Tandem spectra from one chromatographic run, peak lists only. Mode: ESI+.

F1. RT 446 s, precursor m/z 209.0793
(209.077 999)
(124.993 472)
(68.037 336)
(163.058 317)
(172.935 272)
(134.880 142)
(84.960 136)
(81.044 134)
(193.135 113)
(146.956 107)

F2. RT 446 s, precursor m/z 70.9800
(71.049 999)
(70.980 153)

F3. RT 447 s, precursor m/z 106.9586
(74.931 999)
(59.008 612)
(75.003 317)
(89.018 181)
(88.952 115)
(56.965 95)
(60.986 80)
(78.983 76)
(83.007 75)
(77.017 73)

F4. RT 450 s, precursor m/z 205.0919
(205.091 999)
(183.079 916)
(161.066 881)
(154.975 422)
(145.018 278)
(139.053 261)
(189.042 230)
(117.037 171)
(172.987 101)
(140.962 97)

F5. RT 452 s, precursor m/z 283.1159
(121.064 999)
(153.092 903)
(250.919 684)
(232.916 594)
(209.079 553)
(232.954 519)
(245.915 514)
(283.117 511)
(123.042 474)
(204.964 440)

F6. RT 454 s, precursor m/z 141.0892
(76.929 999)
(76.997 516)
(55.056 304)
(122.912 292)
(79.013 259)
(74.931 259)
(65.040 241)
(90.906 194)
(82.960 163)
(84.960 102)

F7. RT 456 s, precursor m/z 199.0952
(120.954 999)
(84.959 645)
(138.963 579)
(199.096 535)
(144.962 399)
(141.014 395)
(181.073 375)
(148.935 342)
(137.078 331)
(166.959 298)

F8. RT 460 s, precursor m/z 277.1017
(173.050 999)
(84.959 600)
(212.947 504)
(115.006 468)
(140.916 389)
(199.028 376)
(186.938 362)
(110.977 357)
(214.119 349)
(56.965 331)

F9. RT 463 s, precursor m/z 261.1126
(198.873 999)
(210.927 912)
(240.102 691)
(98.977 600)
(174.890 570)
(209.162 559)
(256.088 544)
(198.907 532)
(182.920 528)
(226.192 527)

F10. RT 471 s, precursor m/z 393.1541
(393.160 999)
(167.960 188)
(316.915 92)
(127.077 92)
(375.156 80)
(280.877 74)
(361.180 70)
(325.887 69)
(193.095 65)
(301.039 61)

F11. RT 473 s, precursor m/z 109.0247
(109.024 999)
(76.928 611)
(79.011 521)
(84.960 309)
(100.006 246)
(89.015 162)
(90.976 157)
(107.007 115)
(68.982 73)
(90.904 57)

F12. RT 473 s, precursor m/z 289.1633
(289.165 999)
(270.889 107)
(194.844 93)
(271.116 91)
(199.038 90)
(84.962 85)
(213.042 74)
(238.924 66)
(139.071 65)
(220.889 57)

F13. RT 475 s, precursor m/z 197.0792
(84.959 999)
(146.958 840)
(161.064 751)
(133.022 596)
(135.080 564)
(159.047 557)
(117.029 481)
(191.015 405)
(152.074 381)
(67.055 306)

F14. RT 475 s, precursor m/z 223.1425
(223.143 999)
(128.944 290)
(186.972 248)
(101.056 224)
(84.959 193)
(172.936 170)
(114.092 167)
(212.840 147)
(205.980 109)
(176.865 95)

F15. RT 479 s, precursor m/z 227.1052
(227.108 999)
(205.091 528)
(161.066 442)
(189.045 376)
(183.080 325)
(145.019 246)
(139.054 118)
(160.056 113)
(89.058 82)
(173.094 81)

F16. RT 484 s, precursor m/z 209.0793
(191.069 999)
(84.960 334)
(148.999 274)
(172.961 267)
(189.016 218)
(68.963 157)
(139.008 114)
(120.918 110)
(127.007 96)
(156.957 92)

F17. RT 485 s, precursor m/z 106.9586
(77.018 999)
(74.931 915)
(106.958 908)
(97.959 401)
(75.003 284)
(105.014 173)
(76.929 138)
(89.020 126)
(56.963 93)
(84.960 33)

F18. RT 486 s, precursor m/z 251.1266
(251.128 999)
(193.084 477)
(192.135 163)
(200.963 156)
(214.943 154)
(232.949 149)
(141.017 144)
(233.995 133)
(84.960 132)
(232.918 130)

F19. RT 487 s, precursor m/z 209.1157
(209.117 999)
(176.968 209)
(191.070 183)
(192.951 68)
(84.962 53)
(176.921 46)
(190.993 42)
(58.960 40)
(190.939 30)
(178.939 20)

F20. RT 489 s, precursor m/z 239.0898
(188.915 999)
(200.027 973)
(174.989 968)
(206.910 958)
(192.972 894)
(206.885 824)
(177.110 789)
(239.089 782)
(68.979 759)
(206.953 695)

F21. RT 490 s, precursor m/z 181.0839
(84.961 999)
(116.932 355)
(130.990 161)
(104.948 132)
(162.938 130)
(153.112 128)
(179.086 106)
(88.955 102)
(93.011 90)
(76.927 77)

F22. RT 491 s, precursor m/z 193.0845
(84.961 999)
(174.983 412)
(59.049 361)
(51.941 343)
(131.011 329)
(108.043 302)
(164.947 258)
(156.967 241)
(148.946 234)
(106.088 135)

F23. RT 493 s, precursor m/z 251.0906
(186.828 999)
(84.960 995)
(251.089 744)
(218.927 685)
(198.912 670)
(84.078 665)
(142.904 570)
(88.955 519)
(119.083 425)
(105.070 425)

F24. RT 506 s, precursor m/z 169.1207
(118.922 999)
(136.931 994)
(119.009 506)
(95.082 392)
(103.014 312)
(89.998 263)
(136.973 181)
(90.947 137)
(133.022 115)
(112.932 110)

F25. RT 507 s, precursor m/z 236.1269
(236.128 999)
(84.960 146)
(221.114 83)
(97.101 74)
(192.938 55)
(219.039 54)
(205.002 54)
(159.064 49)
(170.936 47)
(135.106 36)

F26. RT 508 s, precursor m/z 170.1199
(170.121 999)
(152.035 141)
(135.082 130)
(152.103 19)

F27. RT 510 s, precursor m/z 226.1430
(194.116 999)
(167.927 187)
(143.064 151)
(209.043 130)
(174.956 113)
(193.909 102)
(162.903 92)
(208.063 64)
(109.104 52)
(162.916 50)

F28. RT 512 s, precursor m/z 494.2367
(210.112 999)
(494.232 839)
(307.116 706)
(469.303 109)
(444.752 99)
(307.162 65)
(474.758 62)
(396.940 51)
(279.111 45)
(476.810 31)

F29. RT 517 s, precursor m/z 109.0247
(109.025 999)
(76.928 300)
(79.014 176)
(95.007 78)
(84.960 38)
(76.997 36)
(81.950 27)

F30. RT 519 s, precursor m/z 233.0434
(140.922 999)
(136.930 769)
(137.094 674)
(102.997 503)
(139.059 461)
(119.012 230)
(84.956 225)
(165.029 132)

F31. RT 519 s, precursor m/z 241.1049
(241.106 999)
(194.915 820)
(193.865 559)
(144.962 283)
(144.977 279)
(170.882 278)
(222.923 270)
(179.069 190)
(205.009 190)
(191.045 173)

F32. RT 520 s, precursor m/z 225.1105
(225.110 999)
(84.958 283)
(164.928 212)
(76.927 131)
(102.994 105)
(188.961 79)
(134.943 60)
(160.940 55)
(160.976 53)
(107.086 52)

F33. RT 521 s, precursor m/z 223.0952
(223.096 999)
(159.920 516)
(134.941 471)
(132.995 303)
(58.958 302)
(162.002 171)
(190.901 152)
(162.889 122)
(172.935 116)
(204.904 93)

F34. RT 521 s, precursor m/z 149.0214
(116.986 999)
(84.960 317)
(149.020 144)

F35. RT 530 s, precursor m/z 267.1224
(267.125 999)
(216.941 785)
(193.082 539)
(259.075 494)
(199.852 341)
(216.971 321)
(188.969 295)
(217.063 285)
(198.940 278)
(136.075 269)

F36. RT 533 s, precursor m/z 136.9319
(136.932 999)
(119.008 188)
(101.971 110)
(103.003 64)
(84.960 52)
(102.926 39)
(86.953 31)
(90.942 25)
(105.012 21)
(95.064 10)

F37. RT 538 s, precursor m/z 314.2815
(314.282 999)
(100.111 419)
(198.148 328)
(209.165 196)
(227.176 135)
(170.152 125)
(225.896 86)
(278.878 75)
(190.877 69)
(276.822 66)

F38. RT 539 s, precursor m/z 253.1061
(84.959 999)
(188.915 976)
(202.960 477)
(158.956 407)
(174.958 379)
(151.965 315)
(194.117 290)
(216.939 265)
(205.018 202)
(193.087 198)

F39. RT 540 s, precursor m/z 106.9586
(74.932 999)
(106.958 663)
(77.018 221)
(89.019 217)
(75.001 102)
(76.000 90)
(88.953 49)
(97.993 43)
(84.958 29)

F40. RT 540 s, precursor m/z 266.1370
(266.137 999)
(190.899 211)
(136.928 176)
(84.958 117)
(238.129 100)
(184.833 98)
(234.910 81)
(199.906 69)
(222.128 52)
(215.943 27)

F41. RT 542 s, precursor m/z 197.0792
(147.038 999)
(135.002 757)
(164.968 677)
(131.922 633)
(84.957 458)
(179.055 455)
(145.020 363)
(179.108 344)
(179.020 340)
(147.000 305)

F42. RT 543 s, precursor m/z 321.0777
(58.065 999)
(214.950 939)
(230.086 760)
(233.066 750)
(141.011 731)
(242.914 615)
(136.930 600)
(288.920 571)
(130.124 519)
(213.098 513)

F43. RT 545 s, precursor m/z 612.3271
(612.326 999)
(596.388 36)
(600.508 25)
(606.463 20)
(576.159 18)
(360.206 14)
(262.184 7)
(554.518 6)

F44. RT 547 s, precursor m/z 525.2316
(525.234 999)
(81.069 110)
(497.221 89)
(169.097 86)
(437.704 70)
(221.117 62)
(131.090 58)
(137.058 58)
(207.116 51)
(221.133 49)

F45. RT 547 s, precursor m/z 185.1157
(185.117 999)
(160.923 538)
(120.952 497)
(136.980 470)
(55.055 205)
(153.951 154)
(55.002 126)
(166.992 119)
(160.963 47)
(122.968 45)

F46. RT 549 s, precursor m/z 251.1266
(163.108 999)
(251.126 946)
(57.068 449)
(175.949 362)
(173.055 358)
(69.033 332)
(84.961 301)
(160.915 266)
(145.029 218)
(199.963 214)

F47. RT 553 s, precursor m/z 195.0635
(84.961 999)
(142.949 365)
(148.957 328)
(176.871 294)
(133.006 280)
(88.999 224)
(162.914 217)
(119.008 197)
(130.949 180)
(144.937 169)

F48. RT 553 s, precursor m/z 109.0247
(109.023 999)
(76.928 723)
(92.990 213)
(107.009 156)
(55.053 89)
(99.943 81)
(59.027 60)
(95.008 53)
(84.956 51)
(79.014 44)

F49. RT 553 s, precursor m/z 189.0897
(56.965 999)
(120.953 433)
(159.006 385)
(158.960 380)
(129.013 283)
(136.932 281)
(156.978 178)
(152.900 139)
(144.883 87)
(145.017 70)

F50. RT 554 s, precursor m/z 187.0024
(138.982 999)
(124.967 699)
(122.951 491)
(156.976 436)
(136.930 399)
(168.920 391)
(143.947 369)
(168.994 297)
(127.008 279)
(136.979 276)

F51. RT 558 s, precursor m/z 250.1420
(250.142 999)
(84.961 143)
(88.953 134)
(97.100 124)
(190.910 86)
(134.947 85)
(94.034 81)
(113.942 53)
(206.150 50)
(173.933 48)

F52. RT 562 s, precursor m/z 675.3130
(675.312 999)
(629.304 207)
(673.713 42)
(672.636 41)
(671.440 39)
(662.396 39)
(667.725 39)
(657.067 39)
(673.607 39)
(673.797 34)

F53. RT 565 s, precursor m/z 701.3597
(701.357 999)
(117.072 158)
(131.086 125)
(95.050 119)
(639.337 108)
(211.148 106)
(151.077 97)
(303.182 79)
(109.064 77)
(470.274 77)

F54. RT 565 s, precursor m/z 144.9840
(84.960 999)
(109.102 309)
(67.056 215)
(69.070 118)
(57.032 63)
(98.985 60)
(112.989 55)
(57.069 53)
(117.069 49)
(100.922 43)

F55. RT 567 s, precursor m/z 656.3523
(656.352 999)
(654.707 149)
(654.593 105)
(654.186 104)
(654.496 104)
(646.600 101)
(637.470 100)
(647.018 100)
(653.691 99)
(642.936 99)

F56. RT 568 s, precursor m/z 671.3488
(671.349 999)
(669.265 133)
(669.039 120)
(668.566 82)
(669.800 72)
(669.326 63)
(668.355 60)
(666.748 56)
(668.844 56)
(646.056 53)

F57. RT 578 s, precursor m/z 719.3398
(719.341 999)
(673.332 265)
(715.263 55)
(716.761 54)
(715.099 53)
(706.378 53)
(694.130 52)
(715.958 52)
(717.752 52)
(708.574 52)

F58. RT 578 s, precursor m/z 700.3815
(700.379 999)
(698.656 51)
(698.389 49)
(694.415 48)
(696.968 46)
(698.150 46)
(697.091 46)
(698.048 45)
(696.801 44)
(672.630 44)

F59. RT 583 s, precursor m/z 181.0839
(84.959 999)
(116.934 567)
(121.008 459)
(86.958 198)
(93.013 119)
(116.975 107)
(148.998 51)
(161.095 31)
(84.990 20)

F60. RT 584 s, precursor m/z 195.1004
(84.959 999)
(177.057 386)
(98.985 372)
(147.021 372)
(148.956 331)
(130.949 236)
(130.988 210)
(158.901 173)
(82.981 109)
(88.975 93)

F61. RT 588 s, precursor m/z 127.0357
(127.035 999)
(109.024 555)
(95.011 107)
(70.978 87)
(105.004 70)
(117.945 60)
(110.946 56)
(69.068 55)
(77.000 53)
(94.971 48)

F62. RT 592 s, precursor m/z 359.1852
(359.185 999)
(351.200 64)
(322.947 18)
(233.072 11)

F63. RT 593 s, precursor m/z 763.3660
(763.365 999)
(717.363 218)
(761.775 72)
(754.163 65)
(756.718 65)
(718.120 64)
(746.124 62)
(760.908 62)
(761.597 62)
(713.607 62)

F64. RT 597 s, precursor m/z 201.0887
(136.931 999)
(183.975 325)
(118.922 314)
(113.031 267)
(122.948 223)
(140.957 183)
(111.011 163)
(64.977 136)
(171.003 106)
(125.031 102)

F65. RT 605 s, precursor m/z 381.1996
(381.198 999)
(373.214 63)
(254.144 22)
(373.180 17)
(89.057 12)
(330.811 8)

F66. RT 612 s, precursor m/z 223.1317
(191.107 999)
(77.037 932)
(178.124 697)
(223.130 599)
(167.037 573)
(172.961 533)
(178.960 450)
(133.064 318)
(191.024 310)
(207.029 286)

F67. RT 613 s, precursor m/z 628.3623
(628.361 999)
(626.586 79)
(626.130 75)
(625.335 57)
(626.405 55)
(626.071 54)
(624.012 53)
(623.680 53)
(608.054 52)
(621.656 52)

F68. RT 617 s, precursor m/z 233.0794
(233.079 999)
(136.932 456)
(129.022 333)
(214.883 279)
(200.939 165)
(133.134 84)
(107.090 44)
(170.921 41)
(189.040 39)

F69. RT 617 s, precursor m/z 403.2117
(403.211 999)
(395.228 76)
(133.087 26)
(397.875 21)
(335.093 18)
(295.126 17)
(371.296 15)
(233.098 14)
(144.076 11)

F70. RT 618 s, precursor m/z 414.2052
(233.067 999)
(277.095 947)
(392.186 919)
(190.058 858)
(398.198 827)
(414.209 786)
(133.085 660)
(89.061 590)
(352.953 438)
(91.055 358)

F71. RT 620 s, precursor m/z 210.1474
(191.939 999)
(50.461 637)
(84.957 416)
(133.696 385)

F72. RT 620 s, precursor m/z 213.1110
(213.111 999)
(187.974 186)
(180.950 68)
(149.134 65)
(194.978 47)
(180.983 39)
(207.960 32)
(184.924 30)
(188.040 6)

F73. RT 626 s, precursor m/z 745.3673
(745.366 999)
(743.753 195)
(743.710 187)
(743.283 175)
(742.678 138)
(743.059 120)
(742.788 107)
(743.204 100)
(743.411 100)
(741.064 90)

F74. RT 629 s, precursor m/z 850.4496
(850.452 999)
(848.873 49)
(848.012 45)
(847.936 39)
(845.568 39)
(804.169 39)
(848.537 38)
(843.839 38)
(385.237 25)
(848.677 24)

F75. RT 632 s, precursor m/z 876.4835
(876.485 999)
(869.648 75)
(807.981 71)
(857.963 71)
(779.860 71)
(827.871 69)
(873.787 69)
(776.855 69)
(739.801 68)
(832.862 67)

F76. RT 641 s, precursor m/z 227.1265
(227.126 999)
(194.936 50)
(195.105 29)
(194.970 27)
(209.114 21)
(69.070 18)
(170.907 17)
(108.924 13)
(194.853 11)

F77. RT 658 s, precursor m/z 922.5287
(922.525 999)
(918.052 134)
(920.961 100)
(920.761 99)
(920.903 96)
(920.615 95)
(913.157 86)
(901.476 85)
(915.769 83)
(918.846 83)

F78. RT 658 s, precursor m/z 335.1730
(335.176 999)
(328.178 202)
(89.062 196)
(129.069 178)
(240.110 142)
(303.106 141)
(289.133 130)
(218.099 122)
(177.116 104)
(183.074 100)

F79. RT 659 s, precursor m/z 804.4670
(804.472 999)
(801.757 131)
(802.880 81)
(802.442 76)
(802.644 72)
(802.607 69)
(763.490 65)
(740.157 63)
(754.669 62)
(787.565 62)

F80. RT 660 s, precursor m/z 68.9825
(59.019 999)

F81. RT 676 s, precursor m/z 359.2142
(89.060 999)
(144.073 850)
(133.087 617)
(122.060 529)
(166.089 411)
(67.015 370)
(173.066 365)
(177.111 354)
(210.107 288)
(254.139 281)

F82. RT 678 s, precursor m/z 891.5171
(891.514 999)
(889.504 70)
(889.578 60)
(889.886 60)
(845.882 57)
(875.231 55)
(874.624 55)
(880.497 55)
(866.345 55)
(888.263 55)

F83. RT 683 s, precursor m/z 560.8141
(560.814 999)
(89.057 25)
(125.084 14)
(228.150 10)

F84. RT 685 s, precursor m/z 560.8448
(560.845 999)
(89.061 32)
(265.165 30)
(133.087 20)
(177.112 20)
(221.141 15)
(516.811 9)
(73.064 8)
(199.122 8)
(243.152 8)

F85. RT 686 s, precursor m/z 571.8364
(571.837 999)
(133.086 30)
(89.060 19)
(188.109 12)
(309.189 11)
(232.131 10)
(254.140 9)
(524.017 9)

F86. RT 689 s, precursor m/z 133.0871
(68.983 999)
(56.943 282)
(100.931 191)
(101.007 184)
(86.952 177)
(105.072 91)
(117.070 78)
(97.064 64)
(55.001 63)
(73.003 56)

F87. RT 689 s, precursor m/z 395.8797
(395.882 999)
(199.101 38)
(133.085 27)
(90.062 20)
(254.144 16)
(232.127 10)
(265.167 9)
(365.051 7)
(177.086 7)

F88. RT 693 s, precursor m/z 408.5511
(403.227 999)
(348.188 665)
(124.080 449)
(388.894 444)
(397.249 444)
(254.138 363)

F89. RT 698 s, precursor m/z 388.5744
(199.125 999)
(221.140 759)
(265.168 560)
(287.174 542)
(133.086 444)
(287.684 381)
(177.114 329)
(124.080 291)
(133.099 279)
(146.098 256)

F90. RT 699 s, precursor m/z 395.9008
(395.901 999)
(221.138 58)
(213.786 28)
(132.076 22)
(124.079 22)
(89.050 16)
(298.165 11)
(307.173 10)

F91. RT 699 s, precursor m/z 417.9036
(417.903 999)
(411.907 42)
(411.235 41)
(221.118 23)
(133.085 22)
(232.131 15)
(111.040 12)
(387.319 8)

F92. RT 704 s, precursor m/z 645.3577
(645.357 999)
(89.060 21)
(622.906 16)
(640.461 16)
(642.734 16)
(615.380 14)
(629.821 8)
(353.214 7)

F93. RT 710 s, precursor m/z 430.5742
(89.059 999)
(321.845 937)
(248.800 932)
(133.086 765)
(277.813 583)
(263.137 496)
(278.144 463)
(342.691 213)
(425.498 123)

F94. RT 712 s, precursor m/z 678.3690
(678.365 999)
(648.395 135)
(648.896 110)
(675.711 25)
(671.232 25)
(675.202 24)
(649.402 15)
(676.640 11)
(675.279 9)
(265.169 9)

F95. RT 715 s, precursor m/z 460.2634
(89.060 999)
(131.060 424)
(174.072 240)
(133.084 226)
(196.087 142)
(152.059 92)
(218.097 91)
(130.047 87)
(73.064 85)
(80.053 77)

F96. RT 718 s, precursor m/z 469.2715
(469.277 999)
(188.104 17)
(89.060 14)
(133.086 12)
(199.124 12)
(276.154 10)
(254.145 8)
(102.070 7)
(166.083 7)
(168.103 7)

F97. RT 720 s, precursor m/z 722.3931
(722.392 999)
(692.425 270)
(692.921 106)
(716.936 34)
(710.765 33)
(718.673 33)
(686.744 32)
(701.267 32)
(718.925 32)
(719.726 32)

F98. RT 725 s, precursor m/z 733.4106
(733.408 999)
(731.674 19)
(703.912 11)
(133.083 8)
(262.128 5)

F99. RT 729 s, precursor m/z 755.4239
(755.423 999)
(453.651 22)
(748.523 21)
(742.617 21)
(753.494 20)
(753.185 18)
(239.106 18)
(133.085 14)
(725.432 14)
(737.006 12)

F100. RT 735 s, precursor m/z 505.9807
(505.979 999)
(221.139 42)
(243.154 41)
(265.168 32)
(287.180 19)
(177.114 17)
(133.086 15)
(199.126 15)
(89.059 14)
(309.190 10)

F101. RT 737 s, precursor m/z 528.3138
(528.315 999)
(133.086 20)
(210.119 19)
(221.137 16)
(89.060 15)
(188.102 13)
(177.115 11)
(232.131 11)
(265.161 10)
(301.845 9)

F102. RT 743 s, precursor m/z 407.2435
(407.243 999)
(221.137 52)
(243.151 41)
(177.113 40)
(155.098 36)
(89.061 35)
(199.128 31)
(199.108 27)
(402.240 27)
(291.908 26)

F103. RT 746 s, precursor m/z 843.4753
(843.474 999)
(813.480 16)
(177.109 11)
(377.217 10)
(627.359 10)
(835.340 8)
(497.219 6)
(840.206 5)

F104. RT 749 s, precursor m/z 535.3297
(535.329 999)
(243.152 67)
(265.163 25)
(375.236 21)
(279.838 19)
(199.123 16)
(353.213 16)
(522.351 14)
(177.112 13)
(89.060 13)

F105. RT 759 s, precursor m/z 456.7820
(456.782 999)
(221.139 57)
(89.061 47)
(309.195 42)
(265.165 37)
(243.153 34)
(353.224 27)
(177.114 25)
(168.107 23)
(199.126 23)

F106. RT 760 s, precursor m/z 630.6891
(630.689 999)
(623.676 19)
(582.326 15)
(624.290 15)
(621.211 15)
(619.361 13)
(578.646 11)
(608.964 10)
(610.026 9)
(532.446 9)

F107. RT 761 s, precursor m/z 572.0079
(89.059 999)
(133.085 853)
(102.068 274)
(73.064 235)
(80.055 220)
(67.015 134)
(481.265 129)
(124.083 128)
(115.073 103)
(131.073 101)

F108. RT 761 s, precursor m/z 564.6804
(564.681 999)
(133.085 93)
(177.109 38)
(221.138 37)
(243.151 33)
(199.128 31)
(265.168 27)
(441.276 26)
(485.802 25)
(375.735 20)

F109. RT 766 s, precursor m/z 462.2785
(462.279 999)
(177.113 63)
(457.284 48)
(457.538 48)
(358.717 43)
(345.874 41)
(331.196 35)
(89.061 33)
(243.153 29)
(325.702 27)

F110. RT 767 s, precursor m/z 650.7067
(650.707 999)
(622.052 33)
(631.382 33)
(649.136 33)
(177.116 32)
(630.719 30)
(133.086 29)
(635.335 27)
(645.934 24)
(646.655 24)

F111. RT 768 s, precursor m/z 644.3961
(644.395 999)
(89.060 89)
(133.088 71)
(177.114 69)
(243.149 46)
(630.713 42)
(221.136 30)
(265.166 29)
(634.275 28)
(573.357 25)

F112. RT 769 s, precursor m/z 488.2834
(488.283 999)
(484.295 57)
(89.060 56)
(484.531 45)
(243.154 41)
(484.572 38)
(484.798 35)
(263.143 29)
(190.098 27)
(265.164 27)

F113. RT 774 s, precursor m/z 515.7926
(515.793 999)
(512.064 113)
(511.818 104)
(512.314 101)
(280.151 47)
(500.795 34)
(210.113 25)
(219.110 25)
(487.277 25)
(510.446 24)

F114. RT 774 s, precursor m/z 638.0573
(638.057 999)
(243.153 45)
(89.059 29)
(177.111 26)
(635.381 26)
(221.142 26)
(486.305 26)
(629.218 25)
(419.258 24)
(485.293 23)

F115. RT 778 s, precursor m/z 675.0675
(675.067 999)
(89.060 27)
(672.949 24)
(673.233 22)
(144.073 18)
(660.390 15)
(485.799 14)
(187.098 14)
(419.248 13)
(73.066 12)

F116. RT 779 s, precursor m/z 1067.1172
(1067.117 999)
(1066.614 706)
(1067.474 16)
(1067.386 13)
(1065.755 12)
(1066.985 9)
(1067.526 8)
(1066.880 8)

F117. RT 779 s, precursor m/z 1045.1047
(1045.103 999)
(133.088 10)
(1038.809 8)
(1031.390 7)

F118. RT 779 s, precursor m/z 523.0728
(523.071 999)
(265.164 50)
(133.087 42)
(221.141 42)
(309.190 30)
(155.101 29)
(243.154 28)
(177.114 23)
(221.116 17)
(146.091 15)

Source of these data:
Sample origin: Mus musculus
MS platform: 6545 Q-TOF LC/MS
Extract: chloroform-methanol-water (1:3:1)
Material: bronchoalveolar lavage fluid
Health: healthy
Treatment: untreated control
Latitude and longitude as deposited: 40.00 N, 83.02 W
Data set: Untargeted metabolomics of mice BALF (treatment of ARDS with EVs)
